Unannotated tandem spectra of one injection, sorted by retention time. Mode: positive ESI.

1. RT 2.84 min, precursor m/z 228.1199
m/z | 149.0571 | 155.8621 | 163.9392 | 165.0880 | 167.1009 | 186.1565 | 187.0944 | 191.1090 | 213.1147 | 228.1195
Relative intensity | 14 | 12 | 9 | 10 | 20 | 11 | 12 | 11 | 8 | 100

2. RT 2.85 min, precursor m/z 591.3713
m/z | 262.1628 | 306.1869 | 350.2152 | 351.2244 | 394.2465 | 438.2646 | 547.3367 | 549.3298 | 588.3652 | 589.3558
Relative intensity | 100 | 98 | 81 | 48 | 57 | 96 | 41 | 39 | 63 | 46

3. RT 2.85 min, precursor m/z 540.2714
m/z | 159.0790 | 227.9225 | 254.0995 | 435.0681 | 476.2111 | 481.2427 | 519.0193 | 521.5025 | 537.2958 | 540.2783
Relative intensity | 42 | 49 | 52 | 40 | 43 | 55 | 45 | 51 | 100 | 81

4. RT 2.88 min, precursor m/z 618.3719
m/z | 204.1220 | 248.1491 | 292.1769 | 336.2004 | 380.2285 | 381.2313 | 424.2525 | 468.2780 | 590.3788 | 618.3692
Relative intensity | 12 | 15 | 25 | 31 | 47 | 9 | 18 | 10 | 12 | 100

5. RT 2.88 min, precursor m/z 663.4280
m/z | 248.1479 | 249.1555 | 292.1754 | 336.2018 | 380.2258 | 424.2588 | 590.3691 | 618.3728 | 619.3771 | 622.0280
Relative intensity | 29 | 10 | 19 | 33 | 29 | 18 | 10 | 100 | 22 | 10

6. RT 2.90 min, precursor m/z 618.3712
m/z | 223.9385 | 264.1803 | 269.9289 | 292.1780 | 336.2246 | 380.0810 | 380.2353 | 394.2425 | 465.9922 | 618.3715
Relative intensity | 17 | 26 | 17 | 22 | 20 | 28 | 48 | 18 | 17 | 100

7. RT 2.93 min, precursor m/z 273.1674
m/z | 204.0502 | 213.0928 | 223.0076 | 254.1114 | 271.1236 | 273.1690
Relative intensity | 9 | 10 | 14 | 8 | 10 | 100

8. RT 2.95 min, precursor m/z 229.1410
m/z | 80.9466 | 114.0633 | 128.9481 | 145.9303 | 165.0885 | 189.9692 | 204.9671 | 209.0404 | 227.2512 | 229.1391
Relative intensity | 8 | 9 | 11 | 10 | 6 | 9 | 6 | 6 | 3 | 100

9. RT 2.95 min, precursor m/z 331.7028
m/z | 89.0761 | 125.0973 | 130.0815 | 175.1029 | 201.1207 | 204.1167 | 220.1480 | 220.1729 | 248.1470 | 292.1766
Relative intensity | 29 | 27 | 41 | 31 | 29 | 45 | 44 | 28 | 60 | 100

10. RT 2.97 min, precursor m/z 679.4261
m/z | 174.1095 | 292.1757 | 336.1981 | 424.2574 | 468.2763 | 632.3912 | 634.4063 | 662.3901 | 663.3951 | 677.4111
Relative intensity | 12 | 34 | 35 | 17 | 32 | 17 | 18 | 100 | 24 | 16

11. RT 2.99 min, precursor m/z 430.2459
m/z | 123.1175 | 159.0661 | 216.1235 | 228.1199 | 284.1457 | 370.6703 | 414.1165 | 417.0081 | 428.2856 | 430.2461
Relative intensity | 17 | 14 | 97 | 17 | 17 | 12 | 14 | 12 | 11 | 100

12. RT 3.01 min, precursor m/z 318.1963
m/z | 89.0586 | 102.0639 | 115.0751 | 124.0795 | 133.0850 | 177.1136 | 188.1259 | 193.0473 | 199.1302 | 221.1341
Relative intensity | 100 | 16 | 12 | 20 | 80 | 74 | 11 | 34 | 13 | 38

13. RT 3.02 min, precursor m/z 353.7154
m/z | 89.0567 | 90.0632 | 98.0562 | 101.0652 | 114.0889 | 204.1272 | 248.1426 | 274.1266 | 292.1775 | 337.2006
Relative intensity | 48 | 60 | 42 | 45 | 47 | 70 | 70 | 40 | 100 | 60

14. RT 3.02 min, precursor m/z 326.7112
m/z | 89.0588 | 124.0803 | 131.0677 | 133.0840 | 134.0832 | 177.1141 | 195.1199 | 199.1275 | 221.1326 | 265.1615
Relative intensity | 83 | 17 | 25 | 100 | 32 | 77 | 19 | 39 | 18 | 29

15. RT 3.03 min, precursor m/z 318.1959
m/z | 89.0576 | 102.0699 | 124.0782 | 133.0825 | 155.0973 | 177.1099 | 193.0479 | 200.1246 | 261.1487 | 316.6572
Relative intensity | 100 | 31 | 37 | 85 | 33 | 31 | 29 | 28 | 34 | 45

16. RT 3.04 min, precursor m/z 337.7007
m/z | 89.0570 | 103.0382 | 133.0837 | 153.0528 | 177.0547 | 278.1738 | 315.1562 | 321.1249 | 329.1823 | 336.1881
Relative intensity | 53 | 23 | 100 | 22 | 33 | 20 | 20 | 23 | 45 | 21

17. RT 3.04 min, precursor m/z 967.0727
m/z | 164.9154 | 228.1193 | 321.9364 | 634.1108 | 678.0025 | 678.9911 | 679.0688 | 789.9979 | 922.0128 | 923.0121
Relative intensity | 3 | 3 | 4 | 4 | 7 | 7 | 3 | 14 | 100 | 22

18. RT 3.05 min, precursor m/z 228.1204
m/z | 133.1007 | 135.1147 | 163.9412 | 164.0718 | 186.9577 | 211.1319 | 228.1240
Relative intensity | 20 | 12 | 15 | 3 | 28 | 13 | 100

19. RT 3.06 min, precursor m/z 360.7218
m/z | 87.0423 | 133.0827 | 156.1191 | 228.1145 | 239.1487 | 285.1420 | 291.1954 | 306.1935 | 348.2186 | 350.2179
Relative intensity | 33 | 18 | 25 | 18 | 34 | 21 | 21 | 45 | 19 | 100

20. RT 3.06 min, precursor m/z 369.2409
m/z | 133.0868 | 147.1009 | 174.1134 | 177.1161 | 218.1361 | 305.1430 | 306.1817 | 350.2118 | 352.1392 | 353.7144
Relative intensity | 99 | 42 | 48 | 74 | 46 | 42 | 48 | 100 | 43 | 47

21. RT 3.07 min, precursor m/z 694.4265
m/z | 89.0622 | 133.0851 | 175.0919 | 177.1116 | 178.1070 | 262.1755 | 311.0763 | 679.4133 | 680.4133 | 694.4223
Relative intensity | 33 | 67 | 8 | 38 | 8 | 8 | 7 | 100 | 8 | 23

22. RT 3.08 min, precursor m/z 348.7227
m/z | 89.0599 | 133.0844 | 144.0760 | 175.0986 | 177.1117 | 178.1177 | 221.1345 | 296.1808 | 318.2000 | 340.2086
Relative intensity | 100 | 72 | 29 | 34 | 83 | 52 | 40 | 33 | 27 | 27

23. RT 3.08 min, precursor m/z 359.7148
m/z | 89.0614 | 133.0870 | 177.1124 | 188.1040 | 210.1154 | 232.1260 | 307.1684 | 340.2070 | 340.7088 | 351.1998
Relative intensity | 31 | 100 | 48 | 38 | 43 | 18 | 21 | 22 | 46 | 49

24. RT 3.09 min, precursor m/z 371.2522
m/z | 203.0736 | 219.1344 | 222.0839 | 271.2215 | 294.0761 | 305.1176 | 351.1518 | 353.1772 | 360.7346 | 369.6785
Relative intensity | 51 | 64 | 46 | 42 | 43 | 48 | 65 | 47 | 60 | 100

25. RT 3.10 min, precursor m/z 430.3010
m/z | 103.0743 | 128.0688 | 133.0868 | 147.0962 | 205.1391 | 228.1145 | 362.2053 | 413.2717 | 414.2778 | 430.2978
Relative intensity | 34 | 18 | 23 | 25 | 25 | 19 | 17 | 100 | 22 | 66

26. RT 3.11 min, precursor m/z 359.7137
m/z | 103.0439 | 130.0907 | 144.0735 | 173.0767 | 191.1187 | 232.1288 | 237.0760 | 301.0710 | 317.0271 | 351.1914
Relative intensity | 79 | 80 | 90 | 74 | 73 | 100 | 94 | 79 | 67 | 64

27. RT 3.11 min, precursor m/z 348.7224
m/z | 83.0490 | 89.0579 | 103.0731 | 139.0392 | 170.1570 | 176.1124 | 177.1100 | 196.1115 | 214.1828 | 250.1639
Relative intensity | 18 | 100 | 26 | 19 | 30 | 18 | 28 | 18 | 41 | 21

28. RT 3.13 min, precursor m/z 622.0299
m/z | 202.1276 | 233.1062 | 357.0069 | 432.1932 | 455.2854 | 477.9808 | 540.0083 | 606.3191 | 620.3547 | 622.0280
Relative intensity | 6 | 6 | 5 | 6 | 5 | 7 | 8 | 14 | 7 | 100

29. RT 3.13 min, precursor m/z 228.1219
m/z | 121.1012 | 136.0779 | 181.1222 | 182.1262 | 185.9179 | 186.1249 | 186.9561
Relative intensity | 35 | 25 | 100 | 23 | 11 | 33 | 52

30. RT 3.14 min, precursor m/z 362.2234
m/z | 89.0584 | 133.0854 | 155.0994 | 163.0734 | 177.1124 | 193.0476 | 221.1318 | 265.1597 | 283.1751 | 353.2206
Relative intensity | 46 | 100 | 10 | 8 | 66 | 41 | 17 | 18 | 9 | 13

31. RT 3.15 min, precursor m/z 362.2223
m/z | 89.0579 | 103.0435 | 131.0742 | 133.0853 | 155.0963 | 161.1031 | 175.0937 | 177.1101 | 193.0545 | 221.1376
Relative intensity | 74 | 17 | 14 | 100 | 17 | 16 | 19 | 66 | 58 | 28

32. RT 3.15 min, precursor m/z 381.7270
m/z | 89.0592 | 133.0854 | 177.1141 | 178.1127 | 221.1350 | 249.0637 | 265.1767 | 362.2197 | 362.7213 | 373.2144
Relative intensity | 100 | 62 | 80 | 48 | 28 | 32 | 34 | 58 | 37 | 46

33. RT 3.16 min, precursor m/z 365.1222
m/z | 133.0901 | 177.1140 | 210.1158 | 214.1409 | 261.1219 | 261.1432 | 280.1381 | 285.1840 | 305.1685 | 365.1202
Relative intensity | 15 | 14 | 10 | 10 | 10 | 10 | 15 | 9 | 10 | 100

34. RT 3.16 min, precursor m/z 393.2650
m/z | 89.0612 | 133.0865 | 199.0718 | 236.9967 | 238.1437 | 280.8873 | 320.1357 | 347.1920 | 391.2059 | 391.7034
Relative intensity | 43 | 100 | 38 | 40 | 36 | 37 | 38 | 44 | 33 | 60

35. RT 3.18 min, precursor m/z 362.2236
m/z | 76.0403 | 107.0830 | 191.1051 | 194.0564 | 221.1354 | 294.1945 | 309.2198 | 326.2260 | 353.7308 | 362.2195
Relative intensity | 39 | 36 | 31 | 30 | 30 | 31 | 26 | 100 | 28 | 79

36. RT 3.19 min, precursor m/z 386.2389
m/z | 87.0422 | 89.0572 | 124.0791 | 133.0864 | 134.0890 | 177.1148 | 199.1223 | 221.1354 | 265.1566 | 384.2354
Relative intensity | 12 | 78 | 16 | 100 | 20 | 56 | 13 | 35 | 14 | 13

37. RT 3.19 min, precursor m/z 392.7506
m/z | 89.0579 | 133.0855 | 155.0966 | 177.1111 | 221.1362 | 243.1486 | 309.1884 | 384.2360 | 384.7285 | 392.7485
Relative intensity | 45 | 100 | 12 | 50 | 21 | 9 | 8 | 32 | 10 | 9

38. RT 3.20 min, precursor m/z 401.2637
m/z | 89.0597 | 133.0849 | 177.1114 | 210.1151 | 267.1773 | 383.2685 | 384.2332 | 384.7401 | 392.7453 | 395.2276
Relative intensity | 64 | 81 | 16 | 28 | 14 | 100 | 44 | 40 | 41 | 32

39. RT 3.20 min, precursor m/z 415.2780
m/z | 89.0652 | 131.0718 | 150.9316 | 153.0967 | 191.0953 | 196.0947 | 221.1437 | 227.1148 | 285.1391 | 290.1591
Relative intensity | 100 | 94 | 69 | 72 | 70 | 69 | 72 | 90 | 68 | 80

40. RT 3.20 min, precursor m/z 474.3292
m/z | 133.0876 | 147.1000 | 161.0831 | 191.1297 | 381.2495 | 457.2968 | 457.7714 | 458.3001 | 472.3039 | 474.3233
Relative intensity | 97 | 38 | 26 | 28 | 55 | 100 | 37 | 37 | 50 | 99

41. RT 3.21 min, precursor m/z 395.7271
m/z | 89.0641 | 133.0846 | 134.0833 | 145.0773 | 228.1685 | 253.1681 | 276.0960 | 283.1708 | 378.2043 | 393.2158
Relative intensity | 100 | 58 | 43 | 53 | 55 | 44 | 43 | 44 | 45 | 60

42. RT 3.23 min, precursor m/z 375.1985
m/z | 87.0456 | 116.0783 | 172.9988 | 175.0964 | 317.1863 | 327.1168 | 327.2050 | 356.0967 | 373.1781 | 375.2014
Relative intensity | 7 | 9 | 7 | 8 | 9 | 6 | 7 | 8 | 14 | 100

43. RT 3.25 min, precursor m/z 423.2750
m/z | 89.0573 | 133.0842 | 177.1125 | 221.1415 | 265.1576 | 406.2479 | 406.7483 | 414.7574 | 417.2364 | 417.7438
Relative intensity | 52 | 100 | 38 | 21 | 21 | 44 | 33 | 22 | 31 | 20

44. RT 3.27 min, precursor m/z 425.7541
m/z | 117.0916 | 133.0843 | 199.1207 | 210.1131 | 276.1541 | 363.0904 | 406.2598 | 415.2583 | 417.2386 | 417.9085
Relative intensity | 42 | 92 | 41 | 43 | 36 | 41 | 37 | 35 | 100 | 35

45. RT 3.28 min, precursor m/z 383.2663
m/z | 103.0730 | 141.0857 | 143.1211 | 165.1161 | 221.0427 | 227.1096 | 303.1299 | 318.2256 | 345.1689 | 367.1893
Relative intensity | 77 | 73 | 100 | 60 | 96 | 59 | 68 | 85 | 72 | 83

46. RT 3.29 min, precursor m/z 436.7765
m/z | 89.0585 | 131.0697 | 133.0863 | 134.0907 | 177.1113 | 199.1222 | 221.1393 | 243.1519 | 353.2251 | 428.2545
Relative intensity | 100 | 15 | 79 | 12 | 77 | 15 | 34 | 16 | 14 | 22

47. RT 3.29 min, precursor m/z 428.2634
m/z | 89.0595 | 117.0883 | 131.0704 | 133.0850 | 177.1133 | 199.1268 | 205.1434 | 221.1357 | 265.1615 | 426.2054
Relative intensity | 100 | 13 | 23 | 95 | 39 | 19 | 11 | 27 | 28 | 14

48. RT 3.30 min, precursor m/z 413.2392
m/z | 89.0579 | 103.0760 | 117.0544 | 133.0862 | 177.1206 | 185.1212 | 191.1064 | 379.2338 | 381.2230 | 397.2468
Relative intensity | 39 | 50 | 35 | 100 | 35 | 35 | 36 | 34 | 38 | 77

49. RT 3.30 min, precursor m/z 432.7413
m/z | 103.0387 | 109.0624 | 133.0845 | 147.0701 | 199.1232 | 228.1170 | 276.1519 | 414.3010 | 424.2330 | 431.2088
Relative intensity | 75 | 40 | 68 | 40 | 50 | 100 | 57 | 41 | 43 | 43

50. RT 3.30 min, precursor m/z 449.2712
m/z | 89.0584 | 133.0844 | 144.0755 | 166.0917 | 177.1110 | 221.1377 | 439.2529 | 439.7545 | 447.2406 | 449.2711
Relative intensity | 14 | 15 | 5 | 6 | 15 | 7 | 14 | 6 | 20 | 100

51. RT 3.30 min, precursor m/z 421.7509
m/z | 83.0488 | 103.0383 | 113.0585 | 221.1378 | 228.1154 | 249.0973 | 316.2185 | 411.9533 | 419.2215 | 420.2303
Relative intensity | 37 | 53 | 30 | 39 | 43 | 33 | 30 | 33 | 100 | 68

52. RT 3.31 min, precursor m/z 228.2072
m/z | 83.0219 | 105.0409 | 132.0361 | 149.0600 | 156.1905 | 169.0838 | 183.1507 | 186.9605 | 209.1496 | 228.2034
Relative intensity | 42 | 29 | 42 | 52 | 34 | 30 | 100 | 21 | 39 | 37

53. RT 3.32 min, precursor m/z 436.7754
m/z | 89.0607 | 124.0791 | 133.0854 | 144.0779 | 147.1006 | 177.1145 | 221.1369 | 233.0783 | 265.1609 | 309.1881
Relative intensity | 28 | 20 | 100 | 27 | 21 | 81 | 29 | 41 | 44 | 22

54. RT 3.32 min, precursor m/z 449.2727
m/z | 133.0868 | 177.1139 | 193.0487 | 194.0541 | 237.0753 | 265.1641 | 431.1909 | 432.1960 | 439.2487 | 449.2695
Relative intensity | 11 | 8 | 56 | 6 | 21 | 4 | 13 | 6 | 6 | 100

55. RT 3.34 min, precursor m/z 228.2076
m/z | 119.0842 | 145.9292 | 158.1756 | 163.1074 | 181.9599 | 183.1498 | 184.1430 | 224.0206
Relative intensity | 80 | 72 | 13 | 86 | 100 | 75 | 62 | 41

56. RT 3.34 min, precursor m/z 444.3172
m/z | 89.0581 | 103.0387 | 133.0842 | 177.1090 | 191.1288 | 353.2078 | 427.2441 | 427.2863 | 428.2950 | 444.3166
Relative intensity | 41 | 84 | 64 | 33 | 34 | 32 | 32 | 100 | 68 | 95

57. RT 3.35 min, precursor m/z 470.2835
m/z | 89.0580 | 133.0869 | 166.0901 | 177.1108 | 221.1369 | 427.2878 | 451.2789 | 459.2880 | 461.2633 | 461.7719
Relative intensity | 66 | 100 | 38 | 68 | 51 | 28 | 20 | 32 | 95 | 33

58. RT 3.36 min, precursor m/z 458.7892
m/z | 89.0596 | 133.0856 | 177.1114 | 228.1213 | 243.1617 | 275.0795 | 287.1777 | 341.1823 | 441.2609 | 457.2530
Relative intensity | 27 | 74 | 100 | 18 | 18 | 18 | 22 | 18 | 42 | 23

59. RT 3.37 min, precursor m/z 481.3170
m/z | 89.0585 | 133.0885 | 171.1041 | 177.1136 | 226.1070 | 247.1491 | 385.7177 | 472.7986 | 479.2439 | 479.7441
Relative intensity | 42 | 100 | 18 | 47 | 19 | 19 | 20 | 34 | 63 | 44

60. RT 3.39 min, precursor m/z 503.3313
m/z | 89.0589 | 133.0856 | 176.9122 | 219.1441 | 269.1467 | 305.1404 | 353.2072 | 395.2230 | 494.8066 | 503.3268
Relative intensity | 36 | 100 | 37 | 31 | 32 | 38 | 41 | 38 | 44 | 70

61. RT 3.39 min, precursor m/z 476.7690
m/z | 103.0362 | 133.0852 | 149.0296 | 177.1127 | 193.0490 | 237.0739 | 401.1929 | 466.2677 | 466.7850 | 468.2458
Relative intensity | 38 | 87 | 36 | 64 | 100 | 51 | 36 | 37 | 77 | 40

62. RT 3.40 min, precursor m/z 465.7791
m/z | 103.0916 | 133.0321 | 133.0844 | 189.0398 | 208.1005 | 221.1427 | 315.1222 | 450.4753 | 463.2484 | 464.2491
Relative intensity | 21 | 25 | 54 | 19 | 30 | 31 | 19 | 26 | 100 | 47

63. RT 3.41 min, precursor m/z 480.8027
m/z | 89.0586 | 102.0722 | 103.0393 | 124.0778 | 133.0847 | 177.1146 | 265.1632 | 296.1025 | 334.1939 | 347.9859
Relative intensity | 100 | 12 | 30 | 13 | 48 | 25 | 23 | 13 | 14 | 12

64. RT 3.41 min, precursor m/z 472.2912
m/z | 87.0403 | 89.0584 | 103.0764 | 133.0854 | 147.1030 | 177.1117 | 193.0489 | 205.1512 | 237.0744 | 243.1485
Relative intensity | 22 | 92 | 29 | 100 | 53 | 31 | 22 | 24 | 72 | 22

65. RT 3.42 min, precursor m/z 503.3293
m/z | 89.0585 | 117.0522 | 133.0855 | 177.1115 | 210.1162 | 221.1413 | 309.1897 | 495.3194 | 501.2595 | 501.7512
Relative intensity | 62 | 9 | 100 | 55 | 8 | 10 | 9 | 10 | 43 | 23

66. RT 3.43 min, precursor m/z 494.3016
m/z | 89.0606 | 133.0834 | 175.0937 | 177.1103 | 193.0476 | 199.1254 | 221.1367 | 325.1284 | 492.2491 | 494.3032
Relative intensity | 64 | 100 | 19 | 83 | 27 | 24 | 38 | 20 | 17 | 40

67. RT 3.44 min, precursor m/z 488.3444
m/z | 133.0862 | 161.1156 | 177.1080 | 221.1408 | 247.1384 | 471.3180 | 472.3127 | 473.3151 | 486.3250 | 488.3419
Relative intensity | 70 | 24 | 46 | 16 | 19 | 29 | 32 | 27 | 25 | 100

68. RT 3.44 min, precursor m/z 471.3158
m/z | 133.0844 | 147.1006 | 173.1237 | 322.9985 | 355.1223 | 367.0291 | 371.1864 | 396.2649 | 433.1172 | 471.3191
Relative intensity | 100 | 39 | 44 | 36 | 39 | 41 | 40 | 39 | 45 | 53

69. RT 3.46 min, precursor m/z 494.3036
m/z | 103.0338 | 133.0854 | 155.0982 | 193.0583 | 199.1272 | 291.1737 | 306.1449 | 333.0797 | 343.1639 | 349.1893
Relative intensity | 58 | 100 | 43 | 55 | 55 | 52 | 44 | 84 | 50 | 43

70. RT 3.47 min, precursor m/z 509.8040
m/z | 103.0397 | 103.0793 | 133.0853 | 166.0823 | 226.2132 | 304.1832 | 435.2615 | 449.2689 | 507.2754 | 508.2807
Relative intensity | 32 | 36 | 37 | 21 | 24 | 33 | 20 | 23 | 100 | 88

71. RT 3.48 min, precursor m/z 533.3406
m/z | 133.0852 | 177.1132 | 193.0501 | 237.0730 | 333.0631 | 515.3422 | 519.2417 | 524.8252 | 525.3368 | 527.3081
Relative intensity | 37 | 26 | 100 | 79 | 27 | 53 | 87 | 22 | 24 | 46

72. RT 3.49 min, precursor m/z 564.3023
m/z | 89.0564 | 177.1104 | 237.0767 | 354.1218 | 376.1445 | 396.0919 | 527.3137 | 560.8124 | 561.3306 | 564.2969
Relative intensity | 35 | 54 | 60 | 41 | 32 | 35 | 37 | 40 | 32 | 100

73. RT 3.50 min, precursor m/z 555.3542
m/z | 89.0584 | 102.0689 | 133.0857 | 177.1100 | 221.1378 | 538.3222 | 546.8378 | 547.3374 | 549.3215 | 555.3616
Relative intensity | 57 | 29 | 100 | 64 | 23 | 20 | 81 | 40 | 62 | 18

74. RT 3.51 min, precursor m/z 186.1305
m/z | 127.0737 | 127.0905 | 128.9778 | 141.0950 | 142.0862 | 144.0908 | 163.1145 | 168.1071 | 181.1335 | 186.1296
Relative intensity | 17 | 23 | 11 | 21 | 21 | 12 | 81 | 12 | 7 | 100

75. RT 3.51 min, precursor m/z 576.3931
m/z | 133.0855 | 147.0975 | 177.1166 | 331.1633 | 337.2278 | 364.2309 | 501.3289 | 559.3705 | 574.3857 | 576.3939
Relative intensity | 39 | 12 | 12 | 12 | 14 | 13 | 17 | 63 | 15 | 100

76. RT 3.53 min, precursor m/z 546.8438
m/z | 88.0716 | 89.0593 | 103.0359 | 133.0841 | 193.0467 | 213.1250 | 219.1181 | 237.0731 | 529.3166 | 545.2826
Relative intensity | 24 | 34 | 73 | 100 | 40 | 23 | 26 | 32 | 37 | 28

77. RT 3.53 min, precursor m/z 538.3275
m/z | 87.0467 | 89.0596 | 107.0754 | 177.1149 | 221.1316 | 261.1304 | 309.1874 | 320.1699 | 391.9606 | 508.7970
Relative intensity | 89 | 86 | 100 | 58 | 63 | 68 | 73 | 76 | 58 | 61

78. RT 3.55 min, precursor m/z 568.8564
m/z | 89.0613 | 113.0555 | 131.0710 | 133.0833 | 177.1140 | 189.1265 | 199.1207 | 221.1453 | 327.1977 | 568.8571
Relative intensity | 100 | 28 | 30 | 94 | 46 | 29 | 37 | 36 | 41 | 67

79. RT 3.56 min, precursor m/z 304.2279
m/z | 159.0814 | 160.1486 | 162.0770 | 165.9357 | 167.0518 | 188.9370 | 219.9348 | 232.1468 | 304.2262
Relative intensity | 16 | 4 | 4 | 17 | 9 | 14 | 3 | 14 | 100

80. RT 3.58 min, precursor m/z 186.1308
m/z | 89.0375 | 99.0590 | 107.0500 | 127.0895 | 130.0861 | 145.1039 | 163.1144 | 164.1155 | 181.1322 | 186.1297
Relative intensity | 24 | 14 | 23 | 51 | 20 | 60 | 100 | 33 | 18 | 75

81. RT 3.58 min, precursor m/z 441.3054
m/z | 89.0589 | 101.0597 | 133.0839 | 161.1129 | 178.1138 | 205.1432 | 325.2128 | 383.2648 | 399.0261 | 441.3060
Relative intensity | 39 | 100 | 40 | 41 | 31 | 70 | 30 | 25 | 28 | 49

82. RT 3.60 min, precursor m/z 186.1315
m/z | 99.0606 | 127.0930 | 130.1210 | 143.9971 | 145.1027 | 146.1097 | 163.0934 | 163.1177 | 181.1258 | 186.1296
Relative intensity | 19 | 43 | 23 | 19 | 54 | 17 | 32 | 100 | 25 | 70

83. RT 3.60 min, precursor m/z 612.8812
m/z | 89.0549 | 89.0663 | 133.0875 | 171.0646 | 177.1147 | 221.1336 | 257.1589 | 265.1634 | 611.3139 | 611.3623
Relative intensity | 22 | 16 | 100 | 13 | 59 | 14 | 12 | 27 | 21 | 15

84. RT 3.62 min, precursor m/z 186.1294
m/z | 130.1231 | 139.0857 | 145.1013 | 146.1113 | 149.0937 | 163.1158 | 164.0338 | 164.1176 | 171.1383 | 186.1329
Relative intensity | 16 | 19 | 29 | 42 | 19 | 85 | 16 | 27 | 22 | 100

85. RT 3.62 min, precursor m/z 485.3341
m/z | 89.0608 | 101.0961 | 103.0746 | 117.0892 | 133.0881 | 161.1148 | 191.1298 | 205.1464 | 245.1070 | 485.3353
Relative intensity | 64 | 35 | 67 | 41 | 53 | 69 | 38 | 100 | 37 | 86

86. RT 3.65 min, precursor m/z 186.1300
m/z | 95.0152 | 118.9436 | 123.1193 | 127.0912 | 128.1024 | 145.1055 | 145.9295 | 163.1109 | 168.0996 | 186.1316
Relative intensity | 13 | 12 | 16 | 32 | 10 | 25 | 25 | 69 | 11 | 100

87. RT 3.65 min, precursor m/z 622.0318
m/z | 162.9701 | 306.1506 | 308.2161 | 331.9546 | 540.0122 | 603.2957 | 613.3788 | 618.8935 | 620.3098 | 622.0254
Relative intensity | 6 | 7 | 7 | 7 | 6 | 6 | 7 | 6 | 6 | 100

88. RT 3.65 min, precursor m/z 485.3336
m/z | 90.0637 | 103.0749 | 115.0753 | 133.0834 | 255.1639 | 263.1859 | 281.1902 | 305.1603 | 442.3053 | 445.0553
Relative intensity | 30 | 100 | 73 | 63 | 29 | 39 | 27 | 27 | 27 | 30

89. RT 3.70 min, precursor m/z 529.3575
m/z | 103.0668 | 161.1167 | 190.0468 | 249.1763 | 291.0995 | 329.0946 | 429.1140 | 476.1845 | 511.2409 | 529.3550
Relative intensity | 25 | 30 | 30 | 31 | 22 | 21 | 21 | 24 | 23 | 100

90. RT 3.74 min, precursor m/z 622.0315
m/z | 219.1265 | 269.9267 | 329.9617 | 351.9630 | 455.9940 | 496.9280 | 539.9988 | 574.9453 | 619.4252 | 622.0290
Relative intensity | 5 | 7 | 6 | 6 | 6 | 6 | 11 | 5 | 8 | 100

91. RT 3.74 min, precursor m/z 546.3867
m/z | 117.0637 | 147.0990 | 229.1172 | 236.1607 | 271.1334 | 293.1904 | 294.1940 | 469.3156 | 529.3707 | 544.3666
Relative intensity | 47 | 72 | 39 | 45 | 41 | 51 | 45 | 38 | 100 | 74

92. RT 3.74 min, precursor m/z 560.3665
m/z | 87.0423 | 219.1178 | 237.0807 | 331.1675 | 354.1514 | 359.0106 | 373.2053 | 457.9948 | 525.2770 | 544.3376
Relative intensity | 100 | 69 | 64 | 61 | 71 | 59 | 61 | 79 | 62 | 90

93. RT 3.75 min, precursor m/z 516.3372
m/z | 89.0608 | 158.0955 | 177.1071 | 199.1252 | 228.1129 | 263.1216 | 338.9090 | 480.2780 | 500.3115 | 509.2486
Relative intensity | 100 | 46 | 71 | 57 | 62 | 47 | 40 | 47 | 39 | 63

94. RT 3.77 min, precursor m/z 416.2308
m/z | 96.0416 | 139.0802 | 145.1059 | 159.1191 | 191.1047 | 237.1182 | 335.2027 | 346.1736 | 362.1443 | 414.6932
Relative intensity | 35 | 30 | 35 | 32 | 100 | 59 | 40 | 38 | 32 | 71

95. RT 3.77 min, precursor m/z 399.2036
m/z | 93.0677 | 101.0610 | 175.1331 | 191.1030 | 193.0447 | 228.1236 | 307.1937 | 377.0089 | 381.2471 | 397.1597
Relative intensity | 27 | 27 | 24 | 29 | 26 | 24 | 23 | 34 | 100 | 38

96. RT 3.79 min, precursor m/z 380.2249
m/z | 89.0579 | 149.1318 | 219.0753 | 243.2072 | 257.2251 | 291.1086 | 299.1681 | 303.2322 | 304.2267 | 380.2291
Relative intensity | 18 | 30 | 25 | 18 | 46 | 21 | 22 | 71 | 23 | 100

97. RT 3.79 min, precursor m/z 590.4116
m/z | 177.1145 | 193.0447 | 217.1169 | 238.1399 | 301.1876 | 314.9177 | 352.1877 | 497.1772 | 588.3382 | 590.4123
Relative intensity | 24 | 20 | 17 | 17 | 17 | 17 | 30 | 18 | 27 | 100

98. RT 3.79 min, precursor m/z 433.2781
m/z | 177.1182 | 193.0489 | 228.1181 | 237.0710 | 297.0905 | 380.2269 | 415.2516 | 430.0615 | 431.2227 | 433.2840
Relative intensity | 18 | 100 | 66 | 19 | 15 | 18 | 16 | 20 | 18 | 100

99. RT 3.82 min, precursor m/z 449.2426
m/z | 98.9852 | 189.1096 | 193.0511 | 198.1125 | 206.1312 | 225.1277 | 244.1712 | 259.2013 | 411.1043 | 447.2581
Relative intensity | 45 | 18 | 20 | 20 | 18 | 24 | 20 | 17 | 18 | 100

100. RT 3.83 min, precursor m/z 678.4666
m/z | 104.0441 | 133.0842 | 145.0663 | 147.0975 | 224.1582 | 322.8456 | 389.1552 | 661.4373 | 676.4344 | 678.4606
Relative intensity | 18 | 41 | 14 | 13 | 15 | 13 | 13 | 25 | 30 | 100

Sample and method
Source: Homo sapiens
Acquired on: maXis
Preparation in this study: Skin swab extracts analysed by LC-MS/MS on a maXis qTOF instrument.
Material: skin swab extract
Study: skin swabs
